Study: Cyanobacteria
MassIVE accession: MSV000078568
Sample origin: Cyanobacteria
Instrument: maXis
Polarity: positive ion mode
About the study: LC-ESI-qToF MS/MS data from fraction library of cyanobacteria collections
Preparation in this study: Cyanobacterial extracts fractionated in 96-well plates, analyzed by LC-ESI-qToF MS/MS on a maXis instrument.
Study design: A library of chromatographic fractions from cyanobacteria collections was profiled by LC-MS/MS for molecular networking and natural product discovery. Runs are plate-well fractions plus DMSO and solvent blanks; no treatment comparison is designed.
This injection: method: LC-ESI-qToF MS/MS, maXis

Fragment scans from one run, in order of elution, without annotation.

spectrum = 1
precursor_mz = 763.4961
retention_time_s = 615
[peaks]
107.0919, 18
109.0993, 14
135.1181, 14
195.1797, 15
226.9494, 17
235.2075, 19
286.8883, 14
313.2710, 24
314.2712, 14
352.9043, 13
413.2655, 15
495.2887, 70
496.2929, 33
497.3097, 34
511.2893, 65
512.2866, 24
522.5948, 29
564.4667, 16
565.4927, 15
693.4445, 17
694.4565, 15
763.4958, 100

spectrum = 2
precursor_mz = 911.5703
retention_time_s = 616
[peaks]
223.2018, 8
267.9884, 10
296.9398, 9
311.2560, 12
331.2802, 8
353.2671, 9
362.9349, 8
413.2649, 8
438.5136, 9
460.2787, 8
494.5764, 11
515.2998, 9
522.5965, 100
522.7177, 8
523.6006, 46
524.5889, 13
526.2502, 9
566.8851, 8
909.4266, 15
909.6032, 13
909.6682, 11
911.5710, 64

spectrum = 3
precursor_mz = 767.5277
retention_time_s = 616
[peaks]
158.9654, 2
226.9504, 3
241.0753, 2
413.2646, 3
430.9184, 7
495.3025, 4
497.3085, 7
498.3127, 7
498.8936, 2
509.2780, 3
511.2887, 11
512.2916, 5
513.2960, 3
522.5875, 3
561.9905, 2
721.4882, 3
724.9994, 2
727.3270, 2
763.4919, 3
764.5029, 4
765.5126, 29
767.5296, 100

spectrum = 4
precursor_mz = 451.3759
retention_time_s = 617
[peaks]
153.0341, 5
188.9882, 6
201.9702, 6
229.2420, 5
243.9391, 5
301.9207, 7
379.9935, 5
381.2904, 15
382.3034, 4
388.3297, 6
411.2412, 7
413.2672, 23
414.2695, 5
448.2840, 6
448.3481, 4
449.2969, 6
449.3576, 6
451.3785, 100

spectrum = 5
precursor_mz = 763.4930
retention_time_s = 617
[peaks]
121.1006, 15
131.0797, 12
226.9513, 12
233.1684, 14
244.0883, 12
310.2531, 13
311.2547, 13
313.2775, 34
495.2948, 35
497.3109, 23
498.3179, 17
511.2887, 100
512.2900, 12
522.6025, 15
523.6013, 16
579.4670, 13
580.4584, 15
581.4795, 18
603.4539, 13
627.4813, 14
761.6402, 19
763.4971, 48

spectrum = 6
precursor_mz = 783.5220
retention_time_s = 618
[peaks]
313.2703, 2
373.1120, 4
453.2115, 7
495.2942, 5
496.2926, 3
497.3104, 10
498.3102, 4
527.2852, 7
547.4030, 3
569.3301, 4
697.4464, 3
709.4524, 33
710.4572, 16
711.4555, 6
765.5191, 6
781.5096, 60
783.5251, 100

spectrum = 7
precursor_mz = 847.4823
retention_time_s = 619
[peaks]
158.9656, 24
226.9521, 25
301.2161, 21
313.1737, 26
397.1852, 23
441.0994, 21
527.2821, 40
537.3010, 24
541.0895, 21
569.3252, 21
583.2572, 61
584.2546, 26
587.4662, 54
588.4556, 26
595.2280, 21
645.2756, 20
709.4497, 22
781.4983, 56
782.5013, 42
783.5285, 100
805.5001, 26
813.4744, 30

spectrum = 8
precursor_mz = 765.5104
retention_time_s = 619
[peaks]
109.1022, 5
127.0438, 5
226.9520, 7
227.9625, 6
291.2376, 7
312.2628, 5
329.2848, 8
341.3072, 5
362.9165, 5
365.2224, 6
375.2866, 6
495.2922, 31
496.3026, 5
497.3038, 10
511.2890, 17
512.2901, 9
522.6029, 6
549.1138, 5
566.8941, 9
603.4590, 5
763.4995, 20
765.5144, 100

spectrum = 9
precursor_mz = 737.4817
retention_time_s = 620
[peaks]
136.1245, 8
158.9663, 10
226.9494, 10
243.0851, 7
251.0403, 7
297.2395, 7
481.2794, 25
482.2807, 18
494.5568, 10
495.2921, 25
496.2947, 11
498.1564, 8
498.9176, 7
522.5995, 8
561.4553, 7
564.4893, 10
565.5202, 8
706.4967, 7
733.5449, 8
735.0015, 8
735.9800, 7
737.4792, 100

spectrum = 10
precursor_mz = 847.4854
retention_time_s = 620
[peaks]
158.9654, 34
226.9519, 29
230.9876, 34
306.8999, 25
308.9015, 26
447.1176, 27
527.2797, 30
534.9029, 28
583.2544, 60
587.4641, 100
595.2137, 44
596.2092, 24
603.4598, 26
709.4445, 70
710.4521, 29
781.5028, 40
782.5231, 30
783.5167, 31
813.4769, 67
814.4651, 43
814.4860, 30
845.5072, 31

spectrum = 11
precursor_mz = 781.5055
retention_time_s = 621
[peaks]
226.9548, 3
311.2559, 4
355.2910, 3
415.1651, 4
423.2741, 3
430.9164, 3
453.2135, 7
495.2914, 16
497.3075, 5
527.2825, 8
528.2889, 3
530.3132, 3
569.3290, 4
611.3743, 5
622.5641, 3
667.4253, 3
681.4091, 4
709.4553, 10
710.0123, 3
710.4468, 6
770.3145, 3
781.5070, 100

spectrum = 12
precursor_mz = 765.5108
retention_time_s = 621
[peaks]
158.9633, 13
203.0546, 7
226.9508, 6
255.2323, 6
294.9612, 6
301.2442, 8
311.2630, 9
328.2592, 7
437.9601, 6
474.2961, 6
494.5677, 6
495.2925, 17
496.2962, 11
497.2981, 9
498.8988, 9
510.2815, 6
511.2868, 23
512.2786, 6
522.5942, 8
656.3675, 9
763.5042, 17
765.5117, 100

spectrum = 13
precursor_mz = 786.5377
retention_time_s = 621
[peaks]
226.9537, 12
233.2318, 10
242.9221, 11
362.9274, 11
429.1828, 13
496.2870, 10
499.3066, 10
527.2805, 11
569.3297, 12
570.3554, 13
576.4531, 9
709.4469, 18
710.4581, 31
711.4449, 15
751.0203, 11
757.5358, 9
765.5025, 14
782.5107, 54
782.6293, 12
783.5208, 100
784.5202, 60
786.5370, 72

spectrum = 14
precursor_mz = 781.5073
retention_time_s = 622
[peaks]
127.1114, 2
226.9534, 2
309.2048, 2
310.2017, 2
311.2589, 2
473.3128, 2
495.2914, 14
496.2954, 4
497.3079, 3
527.2808, 8
569.3200, 2
652.4658, 1
681.4137, 6
682.4129, 2
709.4490, 2
710.4521, 2
765.5222, 1
766.5034, 1
777.5730, 2
778.5736, 1
779.5221, 1
781.5067, 100

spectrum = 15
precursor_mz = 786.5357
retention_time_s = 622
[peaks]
158.9622, 7
226.9496, 7
251.2031, 7
311.2614, 10
496.3025, 7
497.2979, 12
520.1746, 9
527.2699, 7
667.4517, 8
669.4467, 11
681.4199, 29
682.4141, 16
683.4250, 18
709.4436, 16
710.4506, 8
719.4642, 11
765.5050, 11
766.4984, 9
782.5082, 58
783.5166, 100
784.5154, 52
786.5388, 53

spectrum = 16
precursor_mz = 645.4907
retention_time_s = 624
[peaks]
203.1055, 3
220.1439, 4
226.9505, 4
294.9268, 4
301.2115, 4
322.8688, 3
362.9234, 3
363.2235, 5
369.0655, 4
389.2392, 5
430.9176, 5
443.9237, 3
459.3701, 3
529.5004, 3
607.8433, 3
609.3752, 3
624.9099, 4
642.3642, 3
643.0151, 3
643.3945, 5
643.5602, 4
645.4901, 100

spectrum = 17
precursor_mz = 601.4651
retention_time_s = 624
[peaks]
158.9639, 6
201.0204, 4
226.9560, 11
312.2617, 4
334.2322, 3
382.2695, 4
424.4211, 4
430.8995, 5
475.3496, 4
537.7777, 4
568.3483, 4
580.4449, 5
580.4785, 10
580.7183, 7
582.3790, 4
591.2549, 5
593.1293, 4
598.9093, 4
599.3657, 9
599.4329, 4
599.5273, 6
601.4623, 100

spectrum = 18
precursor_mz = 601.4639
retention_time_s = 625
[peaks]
158.9637, 1
226.9486, 5
263.1273, 1
294.9512, 1
311.2671, 2
320.0751, 1
344.2436, 1
430.9364, 1
468.7990, 1
548.2832, 1
549.3416, 1
557.4507, 1
580.7094, 2
581.0600, 1
581.1316, 1
581.3859, 1
586.5610, 1
596.3092, 1
598.3863, 1
598.4252, 1
599.4771, 1
601.4655, 100

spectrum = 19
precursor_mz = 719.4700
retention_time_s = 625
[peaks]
195.1718, 7
215.1001, 10
226.9532, 11
257.2683, 9
283.2242, 7
286.2800, 7
301.2430, 7
311.2592, 26
445.3092, 7
465.2501, 9
480.5537, 10
495.2918, 11
496.3037, 8
524.5029, 10
539.4782, 9
542.5110, 9
653.0527, 8
684.4674, 7
716.1300, 8
716.6072, 8
717.7554, 10
719.4732, 100

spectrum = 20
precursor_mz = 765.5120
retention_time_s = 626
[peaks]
129.0999, 1
226.9517, 1
243.0737, 1
252.2033, 1
291.1917, 4
292.1964, 1
313.2701, 1
430.9088, 1
497.3097, 7
498.3107, 2
498.9039, 1
509.2696, 11
510.2741, 3
511.2781, 2
522.5917, 1
523.6030, 1
589.4750, 1
603.4660, 1
742.1660, 1
762.5039, 1
763.4867, 1
765.5121, 100

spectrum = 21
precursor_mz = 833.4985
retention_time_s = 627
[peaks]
226.9523, 16
291.1934, 6
313.1266, 6
313.1726, 8
338.3016, 5
353.2661, 5
369.2453, 6
497.3091, 9
509.2664, 20
603.4560, 16
604.4729, 6
693.2527, 6
702.8494, 7
765.0918, 6
765.2789, 8
765.5106, 100
766.5198, 42
767.5165, 25
787.4998, 6
829.4673, 7
831.4787, 5
831.6683, 5

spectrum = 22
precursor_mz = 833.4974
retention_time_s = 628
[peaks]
147.1194, 6
158.9590, 6
226.9543, 26
357.2160, 9
494.5509, 7
497.3054, 10
498.9247, 6
509.2719, 16
510.2704, 9
566.8843, 15
603.4542, 9
604.4696, 19
765.5135, 100
766.5135, 44
767.5197, 15
768.5062, 9
769.5200, 9
787.5103, 8
829.4803, 6
830.4812, 12
831.4955, 8
831.6718, 7

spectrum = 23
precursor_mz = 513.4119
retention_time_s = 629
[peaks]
109.1020, 3
158.9736, 3
176.8599, 3
177.0585, 3
208.8844, 2
218.0731, 3
226.9561, 3
231.9601, 3
254.8891, 3
306.8929, 5
309.8882, 3
353.9115, 3
413.2613, 3
442.8587, 3
481.8509, 3
510.5846, 4
510.8541, 4
511.3058, 4
511.3679, 3
511.5468, 3
511.8167, 3
513.4125, 100

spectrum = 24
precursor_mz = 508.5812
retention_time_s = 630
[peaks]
153.1696, 8
158.9627, 7
221.1434, 6
226.9489, 17
256.3019, 6
283.2329, 6
325.8155, 6
408.7945, 6
439.2567, 6
442.8681, 4
447.2811, 6
462.4385, 7
463.0679, 6
488.9896, 6
492.4418, 6
502.4605, 7
505.3391, 4
505.3825, 6
506.5469, 6
508.5820, 100

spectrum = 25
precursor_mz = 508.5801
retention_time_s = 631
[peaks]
130.1602, 5
133.0852, 5
158.9623, 5
164.0614, 5
185.8864, 4
198.2279, 5
209.1285, 5
226.9567, 6
238.2552, 4
239.1439, 5
303.1521, 5
342.3437, 4
362.9198, 4
382.1913, 5
385.2244, 5
417.3122, 5
469.3323, 6
489.7987, 5
492.5349, 7
505.3892, 4
505.4440, 5
508.5785, 100

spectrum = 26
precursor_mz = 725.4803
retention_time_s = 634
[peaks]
127.0425, 3
237.2209, 3
243.0847, 6
252.8792, 4
287.2152, 3
311.2577, 10
312.2622, 3
386.2092, 3
396.2831, 3
495.2919, 64
496.2950, 18
497.3019, 5
721.5178, 4
722.5139, 4
725.4789, 100

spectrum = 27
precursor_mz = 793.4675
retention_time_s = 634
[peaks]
158.9647, 17
178.9938, 8
185.0379, 9
201.0765, 8
226.9729, 8
230.9300, 10
251.1983, 9
252.8810, 8
388.8518, 9
390.0950, 9
394.7592, 11
428.4976, 9
495.2946, 62
496.2993, 18
497.3045, 12
511.2278, 9
522.6044, 9
681.4434, 9
725.4817, 100
726.4806, 28
727.4959, 14
791.5257, 49

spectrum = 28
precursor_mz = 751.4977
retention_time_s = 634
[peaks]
140.9565, 9
226.9528, 17
243.0840, 9
289.1410, 10
320.8572, 10
337.0100, 9
353.2256, 9
430.9152, 10
491.2486, 9
497.2795, 10
541.2022, 11
577.3361, 9
650.2056, 9
693.3616, 10
707.1444, 11
709.3768, 47
709.9470, 9
710.3793, 23
711.3817, 34
711.5388, 13
736.5531, 10
751.4932, 100

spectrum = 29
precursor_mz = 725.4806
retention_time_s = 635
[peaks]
101.0225, 1
123.1177, 2
216.9248, 1
226.9469, 1
243.0814, 2
311.2586, 4
312.2585, 2
420.8811, 2
467.2579, 4
473.3117, 1
495.2914, 27
496.2938, 8
497.2953, 1
524.8364, 1
592.8198, 2
685.4324, 2
691.4814, 1
718.3634, 1
721.5217, 2
722.5176, 2
723.4785, 1
725.4775, 100

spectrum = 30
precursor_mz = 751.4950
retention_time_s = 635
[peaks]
171.0660, 7
226.9535, 8
230.0428, 8
242.9227, 9
401.2989, 9
494.5539, 7
525.7979, 8
578.5099, 10
627.4588, 8
678.7858, 8
679.2734, 8
693.3668, 12
700.1597, 8
709.3805, 17
710.3792, 27
711.3731, 29
712.3765, 15
747.5723, 8
748.9854, 9
749.4111, 8
749.5002, 10
751.4969, 100

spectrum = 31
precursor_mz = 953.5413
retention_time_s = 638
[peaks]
226.9540, 6
461.1198, 5
615.2604, 6
657.3535, 6
885.5556, 100
885.6822, 4
886.5584, 60
887.5667, 20
888.5601, 5
949.6044, 6

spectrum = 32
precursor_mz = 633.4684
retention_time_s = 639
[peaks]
122.0945, 9
157.1035, 8
158.9634, 10
187.1261, 9
226.9506, 21
227.9940, 8
228.1292, 8
243.9324, 7
264.1643, 10
362.9270, 48
392.1848, 10
406.1964, 7
410.2006, 13
418.1914, 8
430.9092, 21
438.2474, 8
567.4443, 11
629.7453, 13
630.0902, 10
630.4116, 16
630.5649, 8
633.4706, 100

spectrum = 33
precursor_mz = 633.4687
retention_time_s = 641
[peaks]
140.1451, 8
158.9646, 11
169.9854, 8
185.8947, 7
208.0651, 9
226.9508, 28
227.9553, 9
230.1204, 7
245.1678, 9
362.9292, 30
410.1988, 8
430.9121, 19
431.9092, 7
436.2129, 17
498.9342, 8
519.4333, 7
567.4369, 17
592.2811, 8
614.7124, 7
630.0739, 8
631.4355, 12
633.4675, 100

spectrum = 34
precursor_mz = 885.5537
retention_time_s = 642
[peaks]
311.2620, 5
480.8600, 4
495.2962, 46
496.2967, 14
751.4957, 100
752.5026, 50
753.5038, 11
885.5562, 15

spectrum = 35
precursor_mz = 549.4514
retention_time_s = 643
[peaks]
97.0753, 4
123.0797, 5
191.1775, 4
213.2420, 4
237.2233, 5
292.2368, 5
311.2549, 5
325.2771, 4
339.2510, 5
434.2989, 4
493.5602, 6
509.3265, 5
510.3183, 4
546.3539, 4
547.3472, 7
547.4520, 21
549.4528, 100

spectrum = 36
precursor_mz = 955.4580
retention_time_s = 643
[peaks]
301.1749, 15
474.3270, 8
495.2943, 30
496.2968, 12
623.7872, 7
625.2778, 9
675.3967, 8
750.3396, 9
750.8958, 10
751.4947, 100
751.6541, 8
752.4990, 54
753.5020, 18
773.4675, 7
820.5259, 9
886.5445, 7
909.4634, 29
909.6622, 9
910.4650, 10
911.4491, 9
953.5862, 8
955.4679, 10

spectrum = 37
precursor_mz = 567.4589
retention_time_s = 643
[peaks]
95.0827, 5
123.1189, 6
129.0594, 5
135.1167, 12
171.1708, 5
179.1819, 8
211.1805, 5
219.2146, 6
237.2201, 8
238.2232, 6
257.2206, 6
309.2581, 5
311.2582, 100
312.2615, 22
507.4401, 7
525.3119, 8
547.4729, 12
548.4830, 14
549.4702, 8
565.4869, 11
565.5640, 6
567.4603, 38

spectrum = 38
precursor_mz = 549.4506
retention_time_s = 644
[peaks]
95.0820, 11
101.0969, 5
107.0865, 6
109.1082, 6
111.1174, 7
123.1194, 8
135.1183, 5
149.1344, 6
165.1317, 8
186.0660, 6
210.1866, 8
220.2210, 5
227.2015, 6
312.2542, 6
351.2134, 5
404.3359, 6
428.4164, 5
509.3166, 9
509.3814, 5
547.2426, 5
547.4656, 12
549.4517, 100

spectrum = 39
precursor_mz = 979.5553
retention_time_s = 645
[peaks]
657.3411, 9
911.5681, 100
912.5747, 51
913.5777, 17
914.5928, 5

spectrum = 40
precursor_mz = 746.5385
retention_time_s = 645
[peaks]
311.2586, 19
495.2936, 100
496.2980, 4

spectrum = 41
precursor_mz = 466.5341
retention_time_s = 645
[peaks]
191.0369, 9
242.2753, 4
243.2832, 5
252.8752, 5
312.2504, 4
346.1551, 6
352.8039, 5
393.2036, 5
401.1682, 5
466.5348, 100

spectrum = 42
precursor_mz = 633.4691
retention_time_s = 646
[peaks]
218.0700, 8
226.9544, 12
243.9386, 10
259.1678, 8
262.1497, 8
271.1617, 8
337.1057, 8
362.9210, 8
375.3166, 8
382.2320, 9
394.2001, 9
430.9130, 12
438.2225, 13
463.2817, 8
486.3390, 9
489.2244, 8
547.4069, 8
587.4236, 8
630.4012, 8
630.9849, 9
631.4387, 21
633.4692, 100

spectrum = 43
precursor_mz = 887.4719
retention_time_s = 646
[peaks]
226.9506, 4
279.2342, 5
301.1758, 5
311.2565, 13
415.1526, 5
495.2935, 31
496.2936, 6
497.2721, 5
547.4669, 4
597.3929, 4
709.5508, 4
751.4962, 100
752.3952, 4
752.4988, 46
753.5074, 10
754.4949, 8
885.5499, 23

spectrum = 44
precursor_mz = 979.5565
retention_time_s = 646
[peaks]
441.2877, 5
522.5927, 4
657.3424, 10
658.3460, 6
911.5704, 100
912.5745, 38
913.5781, 30
914.5900, 10
979.5427, 4

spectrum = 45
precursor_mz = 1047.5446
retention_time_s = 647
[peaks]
109.1020, 13
246.1008, 10
299.9764, 10
301.1862, 26
304.9781, 11
336.1783, 9
362.9164, 9
391.1935, 9
497.2589, 16
498.8976, 10
522.6014, 23
590.2395, 9
704.2383, 10
808.0693, 12
909.4571, 14
911.5717, 100
912.5774, 57
913.5768, 24
914.5872, 12
915.5758, 11
1002.5299, 10
1043.7169, 15

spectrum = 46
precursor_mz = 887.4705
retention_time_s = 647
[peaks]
226.9486, 8
311.2637, 7
312.2611, 13
418.0898, 7
430.5033, 7
466.5354, 9
495.2979, 58
496.2966, 13
574.8010, 8
583.2731, 7
622.9318, 7
631.3303, 17
657.3450, 10
751.4945, 100
752.5021, 42
753.4957, 22
754.5009, 10
817.4713, 8
868.6840, 7
871.5549, 8
885.5582, 36
885.7670, 8

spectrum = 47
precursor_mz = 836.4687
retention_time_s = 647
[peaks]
219.0322, 15
226.9502, 44
257.0607, 15
312.2857, 19
391.1896, 15
415.3292, 27
430.9171, 18
441.2902, 18
466.5348, 14
471.7163, 15
473.3064, 19
507.1841, 21
566.8828, 24
636.4251, 19
702.8942, 16
765.5244, 14
772.4050, 18
775.4882, 15
833.5569, 15
833.6709, 33
834.6089, 15
836.4643, 100

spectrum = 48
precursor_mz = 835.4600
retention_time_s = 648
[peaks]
226.9534, 25
362.9234, 7
430.9113, 9
473.3189, 7
480.5498, 6
498.9059, 10
507.2018, 5
566.8972, 9
634.8795, 6
702.3887, 7
702.8617, 16
702.9240, 5
704.4075, 5
705.4380, 5
751.4978, 6
765.5096, 10
770.8419, 8
787.4210, 6
832.5649, 6
833.4747, 5
833.6902, 8
835.4625, 100

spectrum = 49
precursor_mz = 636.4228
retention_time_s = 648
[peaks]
158.9635, 18
215.1468, 6
220.8298, 6
226.9534, 33
227.9551, 6
262.1836, 6
295.2588, 7
362.9283, 11
393.1920, 9
396.2198, 14
414.2855, 6
430.9080, 28
438.2196, 8
438.2511, 8
440.2166, 6
527.0186, 7
547.2863, 6
633.4709, 33
634.2993, 8
634.4061, 55
634.4745, 30
636.4258, 100

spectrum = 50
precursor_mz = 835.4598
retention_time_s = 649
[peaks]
149.0204, 4
158.9659, 5
226.9476, 21
362.9312, 8
430.9124, 4
494.5689, 4
498.8997, 4
507.2068, 4
508.2406, 4
566.8911, 6
581.2441, 4
634.4159, 4
634.8793, 4
636.4197, 7
702.3886, 6
702.8618, 11
752.5040, 4
770.8525, 4
801.0460, 5
832.4952, 4
833.6767, 4
835.4606, 100

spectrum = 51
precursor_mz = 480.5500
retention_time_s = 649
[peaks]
158.9650, 5
205.8063, 6
256.2953, 13
276.9275, 7
309.0302, 7
358.2415, 8
368.7789, 6
371.1677, 9
380.2255, 7
401.2599, 7
436.4951, 7
441.2961, 8
443.3076, 7
450.7896, 6
464.9796, 6
478.4705, 11
478.5388, 7
480.5499, 100

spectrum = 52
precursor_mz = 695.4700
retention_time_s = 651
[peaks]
216.9221, 6
257.2103, 6
262.2558, 4
418.1543, 4
441.2473, 7
478.2306, 4
495.2932, 15
496.2944, 6
624.4319, 4
636.2916, 6
662.4587, 4
663.9349, 4
691.4769, 5
691.5292, 4
692.3853, 4
692.4460, 6
692.4910, 4
693.1202, 7
693.4583, 6
693.4969, 7
693.9337, 4
695.4672, 100

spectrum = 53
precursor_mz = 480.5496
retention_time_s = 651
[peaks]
206.0418, 9
213.1862, 4
228.2763, 4
256.3016, 3
257.2869, 4
268.3013, 3
333.3411, 4
352.3811, 3
381.3009, 4
386.3660, 3
413.2524, 3
441.2964, 16
443.3016, 5
445.2789, 4
461.4581, 5
468.8799, 4
477.3214, 4
477.3823, 4
480.5495, 100

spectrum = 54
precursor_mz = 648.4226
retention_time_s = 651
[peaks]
169.9834, 9
195.9591, 8
206.0460, 8
248.1623, 8
256.9710, 8
273.1873, 10
276.3446, 10
306.8854, 10
362.9388, 8
406.1982, 11
407.2072, 11
424.2148, 24
425.2218, 16
577.3463, 8
618.9484, 8
622.2704, 8
624.2977, 8
645.5173, 14
645.9907, 9
646.4276, 8
646.5384, 9
648.4210, 100

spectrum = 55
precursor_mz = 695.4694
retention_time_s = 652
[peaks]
150.1375, 2
226.9511, 2
243.0819, 2
244.0969, 2
430.9116, 2
441.2458, 4
467.2609, 10
468.2662, 4
469.2747, 6
470.2853, 2
471.2863, 2
495.2961, 8
518.3586, 2
634.7543, 2
636.2877, 3
691.9908, 4
692.4590, 3
692.8036, 4
693.1190, 2
693.4679, 4
693.7974, 2
695.4689, 100

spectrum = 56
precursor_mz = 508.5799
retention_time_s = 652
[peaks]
141.1269, 3
158.9699, 4
211.2060, 4
228.0225, 4
283.2263, 10
284.3286, 4
285.2378, 4
306.8889, 4
318.7867, 4
379.8410, 5
395.8359, 4
441.2980, 4
443.3072, 4
447.8360, 4
465.4557, 4
475.2886, 4
493.4216, 5
495.4310, 4
505.8112, 5
506.3216, 8
506.5814, 6
508.5813, 100

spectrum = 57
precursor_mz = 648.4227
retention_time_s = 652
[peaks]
158.9632, 6
169.9857, 7
176.9390, 5
226.9521, 6
294.9447, 5
296.0351, 5
368.9085, 5
375.2275, 5
406.1994, 10
407.2057, 5
424.0027, 5
424.2090, 17
425.2144, 8
426.2334, 5
430.1558, 5
430.9240, 5
629.4253, 7
645.4280, 5
645.4976, 7
646.0610, 5
646.5035, 8
648.4240, 100

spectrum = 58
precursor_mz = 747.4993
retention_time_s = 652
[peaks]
311.2583, 19
473.3047, 6
493.2739, 11
495.2942, 100
496.2929, 13
497.2978, 5
680.4557, 5
709.3806, 10
710.3757, 4
747.4994, 34

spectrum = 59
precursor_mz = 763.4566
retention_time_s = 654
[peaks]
158.9601, 7
171.0638, 7
214.8899, 6
299.0762, 7
320.8622, 6
467.2629, 23
469.2720, 12
510.2619, 7
522.6041, 14
523.6011, 10
524.5905, 7
624.7710, 7
652.5539, 6
695.4694, 100
696.4730, 63
697.4735, 16
717.4573, 7
745.4998, 6
759.5717, 6
759.6340, 8
761.5178, 8
761.5784, 8

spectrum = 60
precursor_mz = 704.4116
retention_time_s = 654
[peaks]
158.9642, 17
159.9679, 9
211.2063, 11
226.9534, 43
311.2630, 9
316.7153, 11
345.2041, 10
362.9264, 15
392.3358, 10
430.9146, 30
436.2000, 9
495.2571, 15
498.9012, 14
500.3211, 9
539.4917, 9
634.4043, 16
636.4269, 100
637.4342, 30
663.4422, 12
685.4196, 10
696.3904, 9
704.4030, 18

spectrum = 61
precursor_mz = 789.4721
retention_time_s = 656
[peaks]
467.2562, 7
495.2883, 15
496.2955, 5
649.4187, 6
721.4850, 100
722.4846, 48
723.4871, 8
724.4914, 8
743.4641, 4
787.0381, 5

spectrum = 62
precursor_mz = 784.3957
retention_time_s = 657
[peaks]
135.1134, 4
294.2400, 4
299.0699, 4
303.2422, 5
311.2545, 5
402.3046, 5
445.2791, 4
467.2592, 10
495.2938, 14
503.3521, 4
601.4512, 4
648.4177, 10
649.4220, 9
650.4215, 7
717.4105, 5
721.4849, 100
722.4846, 17
740.3179, 5
743.4765, 12
780.5193, 5
781.5060, 5
781.6636, 5

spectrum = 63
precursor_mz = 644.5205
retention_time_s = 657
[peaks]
169.9827, 55
226.9521, 27
231.0965, 27
267.1907, 33
270.1071, 30
317.2463, 35
376.1803, 34
401.2474, 26
406.2044, 56
407.1976, 27
424.2154, 100
442.2140, 27
460.2360, 30
463.3068, 30
577.2792, 43
619.4237, 29
621.7788, 37
625.5049, 27
640.9495, 85
641.4392, 32
641.9510, 31
644.5229, 90
